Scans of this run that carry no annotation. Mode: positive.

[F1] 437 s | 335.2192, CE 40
BEGIN PEAKS
81.019 / 1
90.977 / 1
94.026 / 1
221.134 / 1
261.165 / 1
275.181 / 1
289.198 / 3
300.957 / 2
317.205 / 2
321.227 / 1
335.218 / 100
END PEAKS

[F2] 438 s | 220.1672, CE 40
BEGIN PEAKS
58.066 / 33
90.977 / 100
148.076 / 3
160.076 / 3
220.167 / 30
END PEAKS

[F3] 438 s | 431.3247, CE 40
BEGIN PEAKS
73.048 / 1
90.977 / 43
91.058 / 1
95.086 / 1
158.964 / 17
226.925 / 1
226.952 / 41
227.954 / 1
300.961 / 2
399.250 / 1
400.242 / 1
431.325 / 100
END PEAKS

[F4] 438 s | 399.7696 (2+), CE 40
BEGIN PEAKS
56.966 / 25
86.097 / 57
125.000 / 18
163.015 / 24
313.205 / 16
319.194 / 23
320.198 / 18
321.210 / 61
337.205 / 14
338.209 / 16
339.221 / 100
340.224 / 15
478.329 / 91
479.333 / 42
END PEAKS

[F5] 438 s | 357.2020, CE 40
BEGIN PEAKS
57.071 / 2
62.982 / 3
73.047 / 3
90.977 / 38
91.058 / 4
217.081 / 2
220.935 / 21
245.069 / 1
263.077 / 1
288.922 / 25
300.948 / 1
325.169 / 2
339.187 / 3
357.201 / 100
END PEAKS

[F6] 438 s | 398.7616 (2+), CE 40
BEGIN PEAKS
56.966 / 18
86.097 / 52
125.000 / 20
163.015 / 23
216.008 / 15
262.922 / 12
313.206 / 13
319.194 / 80
320.198 / 15
321.210 / 23
337.205 / 64
339.220 / 45
478.329 / 100
479.332 / 18
END PEAKS

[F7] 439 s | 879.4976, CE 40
BEGIN PEAKS
124.938 / 5
142.948 / 3
217.864 / 6
268.979 / 5
283.019 / 8
286.990 / 100
305.002 / 5
437.205 / 3
461.199 / 4
879.498 / 38
END PEAKS

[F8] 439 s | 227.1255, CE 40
BEGIN PEAKS
90.977 / 100
158.964 / 18
215.799 / 2
227.123 / 20
END PEAKS

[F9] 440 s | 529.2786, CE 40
BEGIN PEAKS
64.978 / 3
90.977 / 1
93.071 / 1
124.041 / 1
256.906 / 1
293.317 / 1
300.964 / 2
392.877 / 3
437.205 / 1
497.292 / 1
498.177 / 1
501.281 / 1
529.275 / 100
END PEAKS

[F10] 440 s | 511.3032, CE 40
BEGIN PEAKS
64.978 / 2
142.938 / 2
184.073 / 1
185.043 / 2
267.156 / 2
297.170 / 1
300.948 / 3
316.263 / 1
375.185 / 2
443.165 / 5
467.312 / 2
475.344 / 1
493.254 / 2
511.303 / 100
END PEAKS

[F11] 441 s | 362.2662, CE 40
BEGIN PEAKS
84.960 / 1
90.977 / 13
158.964 / 6
216.155 / 3
226.952 / 4
246.074 / 1
257.192 / 1
300.964 / 1
316.194 / 1
316.227 / 1
330.133 / 1
334.204 / 2
344.255 / 1
362.268 / 100
END PEAKS

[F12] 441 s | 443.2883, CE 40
BEGIN PEAKS
76.883 / 1
90.977 / 1
142.940 / 1
153.100 / 2
213.851 / 4
213.877 / 12
235.105 / 2
245.112 / 1
300.954 / 4
357.164 / 1
375.184 / 2
409.716 / 1
426.371 / 6
443.290 / 100
END PEAKS

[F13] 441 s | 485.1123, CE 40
BEGIN PEAKS
53.900 / 3
53.902 / 2
53.926 / 3
64.978 / 2
90.977 / 3
198.000 / 2
216.973 / 14
243.730 / 2
300.951 / 3
300.985 / 2
359.222 / 3
365.161 / 2
467.306 / 3
485.114 / 100
END PEAKS

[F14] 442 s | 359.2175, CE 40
BEGIN PEAKS
62.982 / 1
90.977 / 1
187.112 / 1
216.168 / 3
216.194 / 2
229.118 / 1
247.091 / 2
300.970 / 1
313.204 / 2
327.186 / 1
341.206 / 1
344.976 / 1
345.192 / 1
359.216 / 100
END PEAKS

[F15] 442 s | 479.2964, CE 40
BEGIN PEAKS
86.097 / 14
125.000 / 7
216.907 / 14
286.141 / 11
297.167 / 38
330.204 / 11
391.200 / 11
393.226 / 17
406.223 / 19
434.258 / 11
435.262 / 100
449.277 / 8
450.286 / 13
456.216 / 10
END PEAKS

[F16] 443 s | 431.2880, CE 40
BEGIN PEAKS
90.977 / 11
119.085 / 1
139.084 / 2
158.964 / 5
221.090 / 3
226.952 / 12
400.245 / 1
413.273 / 1
431.286 / 100
END PEAKS

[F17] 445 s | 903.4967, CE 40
BEGIN PEAKS
124.938 / 7
142.948 / 2
214.141 / 19
268.980 / 5
286.990 / 100
300.979 / 4
305.001 / 3
461.201 / 7
903.496 / 44
END PEAKS

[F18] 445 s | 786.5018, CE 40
BEGIN PEAKS
60.082 / 5
86.097 / 21
124.938 / 61
125.000 / 21
142.948 / 16
184.073 / 100
185.077 / 14
186.078 / 4
300.952 / 20
445.447 / 4
461.203 / 74
462.207 / 8
463.219 / 66
786.499 / 79
END PEAKS

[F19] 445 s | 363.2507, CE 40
BEGIN PEAKS
56.965 / 4
84.960 / 2
90.977 / 56
158.964 / 28
217.027 / 4
217.053 / 5
226.951 / 19
253.074 / 3
261.184 / 2
297.063 / 5
300.955 / 2
331.154 / 7
349.168 / 14
363.250 / 100
END PEAKS

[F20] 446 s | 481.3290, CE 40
BEGIN PEAKS
65.998 / 1
90.977 / 2
137.114 / 1
145.010 / 1
216.944 / 3
216.970 / 8
249.999 / 1
300.947 / 2
300.980 / 2
350.889 / 2
395.233 / 2
415.185 / 1
463.293 / 4
481.333 / 100
END PEAKS

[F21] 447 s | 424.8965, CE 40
BEGIN PEAKS
69.070 / 3
81.070 / 4
83.086 / 3
90.977 / 100
95.086 / 3
121.101 / 3
163.149 / 2
165.091 / 13
220.935 / 53
288.922 / 81
289.925 / 3
300.978 / 3
319.193 / 2
357.198 / 4
END PEAKS

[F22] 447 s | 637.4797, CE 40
BEGIN PEAKS
67.055 / 2
215.139 / 18
249.313 / 2
300.950 / 3
300.983 / 2
359.254 / 2
637.483 / 100
END PEAKS

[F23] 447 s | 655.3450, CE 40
BEGIN PEAKS
80.061 / 2
116.897 / 2
163.111 / 5
300.949 / 6
333.165 / 5
387.175 / 3
510.693 / 2
599.285 / 11
604.482 / 3
623.649 / 2
625.041 / 2
655.343 / 100
END PEAKS

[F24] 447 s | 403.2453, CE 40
BEGIN PEAKS
64.978 / 1
72.032 / 1
90.977 / 7
105.070 / 1
176.107 / 1
217.214 / 9
220.935 / 2
288.922 / 2
300.963 / 3
316.989 / 1
334.914 / 2
385.234 / 4
403.243 / 100
END PEAKS

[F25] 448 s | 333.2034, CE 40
BEGIN PEAKS
56.965 / 2
58.065 / 2
91.054 / 3
135.003 / 6
192.100 / 3
194.115 / 8
206.115 / 8
264.961 / 2
300.975 / 5
301.141 / 95
302.144 / 10
315.194 / 43
316.194 / 4
333.204 / 100
END PEAKS

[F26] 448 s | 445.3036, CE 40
BEGIN PEAKS
73.047 / 2
91.058 / 1
149.045 / 1
153.100 / 4
167.056 / 1
235.105 / 3
300.939 / 1
300.981 / 1
359.029 / 2
360.029 / 1
427.293 / 2
445.304 / 100
END PEAKS

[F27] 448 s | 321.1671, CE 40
BEGIN PEAKS
56.965 / 1
95.049 / 1
261.117 / 1
289.153 / 2
289.215 / 2
300.971 / 1
321.167 / 100
END PEAKS

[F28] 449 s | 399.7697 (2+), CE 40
BEGIN PEAKS
56.966 / 23
86.097 / 59
125.000 / 19
163.016 / 21
214.630 / 21
313.205 / 15
319.195 / 20
320.198 / 15
321.210 / 64
337.205 / 15
339.221 / 100
340.224 / 17
478.329 / 100
479.332 / 37
END PEAKS

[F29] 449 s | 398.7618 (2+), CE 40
BEGIN PEAKS
56.966 / 19
86.097 / 52
125.000 / 21
163.016 / 22
216.194 / 12
262.923 / 13
313.205 / 14
319.194 / 84
320.197 / 14
321.210 / 29
337.205 / 59
339.221 / 42
478.328 / 100
479.332 / 16
END PEAKS

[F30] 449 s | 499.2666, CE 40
BEGIN PEAKS
69.071 / 1
79.976 / 1
80.948 / 8
90.977 / 32
158.964 / 13
226.951 / 30
300.977 / 4
351.183 / 2
375.250 / 2
463.207 / 12
464.206 / 2
469.828 / 2
481.296 / 2
499.266 / 100
END PEAKS

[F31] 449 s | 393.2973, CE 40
BEGIN PEAKS
214.987 / 100
END PEAKS

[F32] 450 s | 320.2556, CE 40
BEGIN PEAKS
216.044 / 1
216.069 / 2
300.977 / 1
320.256 / 100
END PEAKS

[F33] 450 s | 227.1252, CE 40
BEGIN PEAKS
90.977 / 100
158.964 / 18
215.034 / 3
227.126 / 23
END PEAKS

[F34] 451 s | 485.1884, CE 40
BEGIN PEAKS
53.908 / 3
53.911 / 2
62.982 / 34
182.964 / 43
200.975 / 1
214.240 / 3
214.267 / 5
300.941 / 1
300.980 / 1
357.174 / 3
395.212 / 1
441.199 / 2
453.371 / 1
485.189 / 100
END PEAKS

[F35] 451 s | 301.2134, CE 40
BEGIN PEAKS
60.045 / 87
216.019 / 61
216.053 / 76
245.078 / 100
283.282 / 62
END PEAKS

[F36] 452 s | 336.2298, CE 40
BEGIN PEAKS
81.019 / 26
94.027 / 20
150.089 / 6
164.104 / 7
193.144 / 9
207.160 / 12
214.816 / 13
222.146 / 8
236.162 / 8
248.162 / 100
249.166 / 7
262.178 / 50
276.195 / 6
318.241 / 16
END PEAKS

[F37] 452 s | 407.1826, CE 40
BEGIN PEAKS
62.983 / 3
81.070 / 2
86.097 / 3
95.086 / 2
107.086 / 1
300.935 / 2
300.978 / 6
321.180 / 2
333.172 / 3
339.190 / 40
340.194 / 3
341.252 / 1
351.185 / 3
407.183 / 100
END PEAKS

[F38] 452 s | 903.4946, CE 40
BEGIN PEAKS
124.937 / 6
142.948 / 2
216.101 / 2
216.126 / 10
268.980 / 6
286.990 / 100
300.949 / 2
305.001 / 5
461.200 / 8
903.497 / 41
END PEAKS

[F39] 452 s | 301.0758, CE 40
BEGIN PEAKS
60.045 / 100
216.046 / 74
245.078 / 62
282.280 / 34
END PEAKS

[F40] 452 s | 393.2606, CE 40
BEGIN PEAKS
214.201 / 2
214.224 / 2
214.251 / 1
300.974 / 1
393.260 / 100
END PEAKS

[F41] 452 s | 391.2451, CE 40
BEGIN PEAKS
300.940 / 1
300.982 / 1
391.245 / 100
END PEAKS

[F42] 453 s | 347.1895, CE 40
BEGIN PEAKS
56.966 / 17
71.952 / 3
80.948 / 4
97.968 / 4
110.976 / 16
128.986 / 10
143.001 / 4
176.108 / 5
215.942 / 7
235.009 / 4
315.163 / 70
316.165 / 8
333.173 / 100
334.176 / 10
END PEAKS

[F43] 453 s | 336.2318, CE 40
BEGIN PEAKS
81.019 / 20
94.027 / 12
150.089 / 5
193.144 / 7
207.160 / 5
214.114 / 11
222.147 / 5
234.146 / 21
248.162 / 100
249.166 / 6
262.178 / 29
276.194 / 9
300.960 / 4
318.241 / 12
END PEAKS

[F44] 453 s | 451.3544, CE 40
BEGIN PEAKS
64.978 / 4
80.948 / 3
86.097 / 3
215.862 / 20
300.938 / 2
300.973 / 4
308.043 / 2
315.192 / 7
321.261 / 4
406.224 / 2
407.235 / 2
411.790 / 2
419.211 / 3
451.357 / 100
END PEAKS

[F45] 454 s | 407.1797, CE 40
BEGIN PEAKS
62.982 / 5
81.071 / 3
86.097 / 7
90.978 / 3
135.003 / 3
216.911 / 16
269.113 / 3
300.969 / 5
321.180 / 5
321.227 / 3
339.191 / 100
340.195 / 12
341.252 / 3
407.182 / 87
END PEAKS

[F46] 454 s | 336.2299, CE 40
BEGIN PEAKS
81.019 / 22
94.027 / 13
164.104 / 5
193.144 / 7
207.159 / 5
213.907 / 18
222.146 / 6
234.146 / 44
248.162 / 100
249.165 / 5
262.178 / 26
276.193 / 14
290.209 / 8
318.241 / 16
END PEAKS

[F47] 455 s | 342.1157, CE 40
BEGIN PEAKS
57.071 / 1
62.982 / 2
82.946 / 1
90.977 / 1
95.086 / 1
141.022 / 1
181.050 / 2
240.232 / 1
282.230 / 1
283.262 / 1
300.953 / 2
324.200 / 1
328.187 / 1
342.116 / 100
END PEAKS

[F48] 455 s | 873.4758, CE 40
BEGIN PEAKS
69.071 / 16
136.931 / 90
154.942 / 81
172.953 / 30
216.904 / 73
216.930 / 18
280.974 / 19
283.019 / 40
298.985 / 52
300.959 / 23
316.994 / 37
319.193 / 40
337.205 / 29
873.482 / 100
END PEAKS

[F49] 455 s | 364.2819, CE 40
BEGIN PEAKS
56.966 / 7
84.960 / 6
90.977 / 7
110.975 / 3
203.053 / 5
215.034 / 8
298.068 / 5
315.162 / 20
318.209 / 7
333.173 / 38
336.219 / 18
346.246 / 4
351.186 / 15
364.286 / 100
END PEAKS

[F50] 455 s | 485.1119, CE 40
BEGIN PEAKS
53.900 / 3
53.908 / 5
53.911 / 3
62.982 / 38
90.977 / 3
182.964 / 57
186.150 / 3
215.899 / 4
215.924 / 17
300.940 / 3
300.975 / 4
452.358 / 4
453.368 / 7
485.112 / 100
END PEAKS

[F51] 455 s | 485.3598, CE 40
BEGIN PEAKS
53.908 / 7
53.911 / 6
62.982 / 74
64.978 / 6
90.977 / 6
104.107 / 5
182.964 / 93
215.971 / 36
300.958 / 9
434.775 / 4
441.193 / 6
453.300 / 5
453.369 / 10
485.357 / 100
END PEAKS

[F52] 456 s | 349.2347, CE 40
BEGIN PEAKS
56.966 / 6
71.952 / 1
72.081 / 1
82.945 / 2
110.975 / 3
128.986 / 2
179.143 / 2
317.175 / 14
317.210 / 3
318.240 / 4
335.189 / 30
336.190 / 3
336.228 / 2
349.234 / 100
END PEAKS

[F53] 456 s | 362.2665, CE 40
BEGIN PEAKS
56.966 / 3
70.066 / 2
84.960 / 2
90.977 / 35
158.964 / 18
215.050 / 6
215.076 / 4
226.952 / 14
253.074 / 4
279.055 / 3
297.065 / 5
345.243 / 2
349.169 / 3
362.268 / 100
END PEAKS

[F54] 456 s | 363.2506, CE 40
BEGIN PEAKS
56.965 / 5
90.977 / 48
158.964 / 29
191.106 / 4
217.048 / 6
226.952 / 18
235.063 / 4
253.075 / 8
279.054 / 5
297.065 / 10
336.221 / 5
345.241 / 5
349.170 / 5
363.249 / 100
END PEAKS

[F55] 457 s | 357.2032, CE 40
BEGIN PEAKS
62.982 / 5
73.047 / 8
77.969 / 2
90.977 / 85
91.058 / 10
216.113 / 13
216.138 / 5
220.935 / 50
256.146 / 2
287.007 / 6
288.922 / 63
300.976 / 5
311.207 / 4
357.202 / 100
END PEAKS

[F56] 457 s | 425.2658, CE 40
BEGIN PEAKS
81.070 / 4
90.977 / 100
95.086 / 6
107.086 / 4
109.101 / 5
137.096 / 5
163.149 / 4
165.091 / 46
205.123 / 5
220.935 / 54
288.922 / 76
289.925 / 3
319.195 / 4
425.267 / 75
END PEAKS

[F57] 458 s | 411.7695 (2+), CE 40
BEGIN PEAKS
86.097 / 73
124.999 / 23
163.016 / 23
216.952 / 29
319.194 / 100
320.197 / 19
321.210 / 37
337.205 / 67
339.221 / 62
352.216 / 15
380.212 / 18
502.329 / 59
504.344 / 58
505.349 / 17
END PEAKS

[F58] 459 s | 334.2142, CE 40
BEGIN PEAKS
56.965 / 6
62.983 / 4
66.949 / 3
90.977 / 16
109.102 / 5
178.085 / 4
254.143 / 4
280.160 / 17
286.302 / 4
300.958 / 23
302.144 / 11
304.169 / 4
321.228 / 9
334.210 / 100
END PEAKS

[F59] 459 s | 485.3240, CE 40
BEGIN PEAKS
53.900 / 2
53.902 / 3
53.923 / 3
53.926 / 3
62.982 / 9
90.977 / 3
140.120 / 2
182.964 / 9
215.090 / 22
288.920 / 3
300.977 / 4
453.366 / 4
467.311 / 2
485.323 / 100
END PEAKS

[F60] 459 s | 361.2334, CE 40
BEGIN PEAKS
64.978 / 1
81.070 / 1
90.977 / 1
129.855 / 1
223.979 / 1
232.931 / 1
242.922 / 1
283.161 / 1
300.941 / 2
300.983 / 2
329.208 / 1
331.750 / 1
361.233 / 100
END PEAKS

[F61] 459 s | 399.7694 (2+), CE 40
BEGIN PEAKS
56.966 / 22
86.097 / 56
125.000 / 24
163.016 / 24
214.634 / 17
313.204 / 15
319.194 / 21
320.198 / 15
321.210 / 61
337.204 / 15
339.221 / 100
340.224 / 17
478.329 / 98
479.333 / 39
END PEAKS

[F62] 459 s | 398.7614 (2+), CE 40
BEGIN PEAKS
56.965 / 17
64.978 / 12
86.097 / 54
125.000 / 20
163.015 / 22
262.923 / 12
313.205 / 16
319.194 / 82
320.197 / 14
321.210 / 27
337.205 / 61
339.220 / 43
478.329 / 100
479.333 / 16
END PEAKS

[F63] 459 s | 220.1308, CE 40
BEGIN PEAKS
58.066 / 10
90.977 / 47
148.076 / 1
215.074 / 2
215.101 / 2
220.131 / 100
END PEAKS

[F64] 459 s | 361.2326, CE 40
BEGIN PEAKS
62.982 / 1
84.960 / 1
90.977 / 1
117.043 / 1
156.955 / 1
265.711 / 1
283.158 / 1
300.978 / 1
301.168 / 1
329.209 / 2
361.234 / 100
END PEAKS

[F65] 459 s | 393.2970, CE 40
BEGIN PEAKS
216.695 / 100
377.761 / 52
END PEAKS

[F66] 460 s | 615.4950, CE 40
BEGIN PEAKS
50.918 / 3
81.070 / 4
168.038 / 4
188.085 / 4
300.945 / 6
301.013 / 4
350.089 / 3
518.133 / 4
615.494 / 100
END PEAKS

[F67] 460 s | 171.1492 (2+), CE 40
BEGIN PEAKS
57.071 / 23
67.055 / 11
72.045 / 53
73.029 / 20
74.931 / 16
83.086 / 20
88.953 / 12
89.071 / 66
109.101 / 20
111.045 / 14
139.039 / 14
143.086 / 10
171.150 / 100
300.982 / 13
END PEAKS

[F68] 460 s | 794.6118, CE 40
BEGIN PEAKS
169.200 / 4
184.073 / 4
191.776 / 4
198.974 / 17
207.047 / 3
213.753 / 4
300.946 / 11
300.993 / 7
523.900 / 4
725.035 / 4
794.618 / 100
END PEAKS

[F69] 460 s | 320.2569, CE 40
BEGIN PEAKS
56.966 / 39
60.045 / 17
81.031 / 17
184.889 / 23
218.848 / 100
242.105 / 18
300.948 / 23
300.981 / 24
END PEAKS

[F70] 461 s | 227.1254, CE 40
BEGIN PEAKS
90.977 / 100
158.964 / 17
227.126 / 19
END PEAKS

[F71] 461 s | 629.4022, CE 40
BEGIN PEAKS
206.257 / 4
300.939 / 8
301.001 / 7
364.946 / 4
629.397 / 100
END PEAKS

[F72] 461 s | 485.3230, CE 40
BEGIN PEAKS
53.900 / 22
53.902 / 21
53.927 / 25
53.930 / 23
62.982 / 52
90.977 / 33
182.965 / 70
183.040 / 25
184.126 / 22
259.229 / 28
288.922 / 22
300.940 / 59
300.982 / 100
453.367 / 80
END PEAKS

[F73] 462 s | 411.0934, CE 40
BEGIN PEAKS
86.097 / 1
300.943 / 1
300.986 / 1
319.193 / 2
321.210 / 1
337.205 / 1
339.220 / 1
411.093 / 100
END PEAKS

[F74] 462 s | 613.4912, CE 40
BEGIN PEAKS
216.102 / 31
216.128 / 100
217.046 / 18
253.161 / 15
300.955 / 38
318.240 / 59
351.935 / 17
END PEAKS

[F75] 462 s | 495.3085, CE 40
BEGIN PEAKS
64.978 / 3
90.977 / 7
104.107 / 4
183.039 / 3
184.075 / 6
233.969 / 3
245.110 / 3
300.953 / 9
341.169 / 4
359.216 / 3
401.727 / 3
495.303 / 100
END PEAKS

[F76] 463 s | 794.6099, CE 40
BEGIN PEAKS
198.974 / 11
214.862 / 28
214.888 / 15
300.967 / 12
308.723 / 4
406.990 / 4
484.322 / 6
508.099 / 4
522.702 / 3
525.655 / 4
694.299 / 4
794.618 / 100
END PEAKS

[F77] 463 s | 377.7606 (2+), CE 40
BEGIN PEAKS
56.966 / 10
57.071 / 10
69.070 / 4
97.029 / 5
98.976 / 6
214.343 / 30
283.194 / 8
300.960 / 9
313.213 / 6
332.259 / 11
334.274 / 5
345.241 / 12
346.240 / 4
377.761 / 100
END PEAKS

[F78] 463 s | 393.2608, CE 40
BEGIN PEAKS
64.978 / 1
214.207 / 5
256.904 / 1
300.970 / 1
324.892 / 1
377.760 / 2
393.258 / 100
END PEAKS

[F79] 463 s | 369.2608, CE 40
BEGIN PEAKS
67.055 / 1
74.097 / 1
81.070 / 2
95.086 / 2
109.101 / 1
147.117 / 2
149.133 / 1
161.133 / 1
300.944 / 1
300.983 / 2
311.190 / 2
337.171 / 2
355.177 / 1
369.261 / 100
END PEAKS

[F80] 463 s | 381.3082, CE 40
BEGIN PEAKS
84.960 / 7
215.157 / 7
215.184 / 7
243.110 / 6
281.161 / 9
318.210 / 6
334.205 / 6
335.209 / 22
336.221 / 19
352.215 / 6
353.219 / 40
354.229 / 7
364.217 / 8
381.308 / 100
END PEAKS

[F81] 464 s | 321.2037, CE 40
BEGIN PEAKS
321.099 / 1
321.140 / 1
321.206 / 4
321.259 / 100
END PEAKS

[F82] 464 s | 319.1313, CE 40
BEGIN PEAKS
60.045 / 58
319.133 / 100
END PEAKS

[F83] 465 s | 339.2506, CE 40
BEGIN PEAKS
55.055 / 3
56.966 / 1
62.982 / 4
69.071 / 2
70.066 / 1
81.071 / 2
84.960 / 2
95.086 / 2
300.965 / 4
307.158 / 2
311.307 / 2
321.180 / 4
325.169 / 2
339.251 / 100
END PEAKS

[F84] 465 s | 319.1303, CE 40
BEGIN PEAKS
60.045 / 68
300.973 / 71
319.130 / 100
END PEAKS

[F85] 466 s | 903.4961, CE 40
BEGIN PEAKS
124.938 / 6
142.948 / 3
268.980 / 6
286.990 / 100
300.964 / 6
305.000 / 5
461.204 / 8
903.497 / 41
END PEAKS

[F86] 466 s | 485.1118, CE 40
BEGIN PEAKS
53.900 / 3
53.902 / 2
53.927 / 4
53.930 / 4
90.977 / 3
154.123 / 6
172.133 / 14
198.150 / 2
199.108 / 2
300.950 / 11
328.285 / 10
453.371 / 8
467.315 / 3
485.113 / 100
END PEAKS

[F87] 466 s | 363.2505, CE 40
BEGIN PEAKS
56.966 / 1
84.960 / 2
90.977 / 24
158.964 / 12
165.052 / 3
215.052 / 3
218.031 / 2
218.052 / 1
226.951 / 9
300.972 / 1
318.213 / 2
336.220 / 5
345.240 / 1
363.250 / 100
END PEAKS

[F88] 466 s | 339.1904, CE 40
BEGIN PEAKS
62.982 / 1
69.070 / 1
70.066 / 1
176.107 / 1
215.758 / 1
215.785 / 1
300.973 / 1
311.305 / 1
321.179 / 1
339.190 / 100
END PEAKS

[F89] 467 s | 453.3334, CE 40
BEGIN PEAKS
59.935 / 1
61.986 / 1
64.978 / 1
119.085 / 1
188.044 / 8
215.254 / 10
300.945 / 2
300.985 / 2
317.206 / 14
385.187 / 2
421.275 / 2
433.526 / 1
453.335 / 100
END PEAKS

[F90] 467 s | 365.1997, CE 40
BEGIN PEAKS
56.967 / 9
165.087 / 3
185.043 / 2
199.061 / 2
203.053 / 3
215.022 / 4
237.077 / 3
333.173 / 43
334.172 / 4
337.226 / 2
347.258 / 16
351.184 / 100
352.183 / 9
END PEAKS

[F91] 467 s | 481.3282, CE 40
BEGIN PEAKS
64.978 / 2
84.961 / 1
90.977 / 2
121.100 / 1
162.812 / 1
214.881 / 17
282.906 / 2
300.947 / 3
300.986 / 2
449.339 / 11
481.335 / 100
END PEAKS

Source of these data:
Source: Triticum aestivum
Instrument: Thermo Q Exactive HF-X Orbitrap
Material: grain
Strain: Zhoumai 22
Method: positive polarity, C18
Extract: 80% methanol
Sample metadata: cultivar: ZM22; sample source: wheat grains
Project: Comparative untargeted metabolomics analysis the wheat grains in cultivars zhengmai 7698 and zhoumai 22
